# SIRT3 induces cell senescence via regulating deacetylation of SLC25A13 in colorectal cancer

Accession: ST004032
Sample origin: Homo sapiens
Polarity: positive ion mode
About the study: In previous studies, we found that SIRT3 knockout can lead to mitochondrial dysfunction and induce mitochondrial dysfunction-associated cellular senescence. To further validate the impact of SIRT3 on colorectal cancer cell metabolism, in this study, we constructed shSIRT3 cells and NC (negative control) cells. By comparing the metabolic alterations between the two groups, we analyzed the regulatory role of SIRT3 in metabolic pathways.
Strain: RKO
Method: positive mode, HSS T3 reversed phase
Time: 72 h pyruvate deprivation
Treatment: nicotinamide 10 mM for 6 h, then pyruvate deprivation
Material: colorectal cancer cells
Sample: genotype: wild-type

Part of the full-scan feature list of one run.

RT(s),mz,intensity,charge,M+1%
791,675.672,1.1e6,-,-
791,824.552,1.1e6,-,-
791,802.530,1.1e6,1,55
791,828.546,9.6e5,1,45
791,770.504,9.2e5,-,-
791,84.584,9.0e5,-,-
791,832.578,9.0e5,1,68
791,769.588,8.7e5,-,-
791,714.537,8.5e5,-,-
791,338.541,7.6e5,-,-
791,764.553,7.3e5,1,20
791,303.303,7.1e5,1,17
791,338.134,6.8e5,-,-
791,739.540,6.7e5,-,-
791,778.532,6.2e5,1,67
791,427.300,6.2e5,-,-
791,698.469,5.7e5,-,-
791,87.062,5.6e5,-,-
791,89.841,5.5e5,-,-
791,268.262,5.5e5,-,-
791,416.347,5.2e5,-,-
791,212.200,5.0e5,-,-
791,603.379,5.0e5,-,-
791,791.571,5.0e5,-,-
791,796.520,5.0e5,1,69
791,700.485,4.8e5,-,-
791,296.293,4.6e5,-,-
791,685.432,4.5e5,-,-
791,800.542,4.5e5,-,-
791,712.521,4.4e5,-,-
791,83.836,4.2e5,-,-
791,437.082,4.0e5,-,-
791,95.086,4.0e5,-,-
791,118.065,3.8e5,-,-
791,697.521,3.8e5,-,-
791,658.179,3.5e5,-,-
792,142.097,1.8e6,-,-
792,96.841,1.4e6,-,-
792,568.334,7.3e5,1,39
792,725.553,7.1e5,-,-
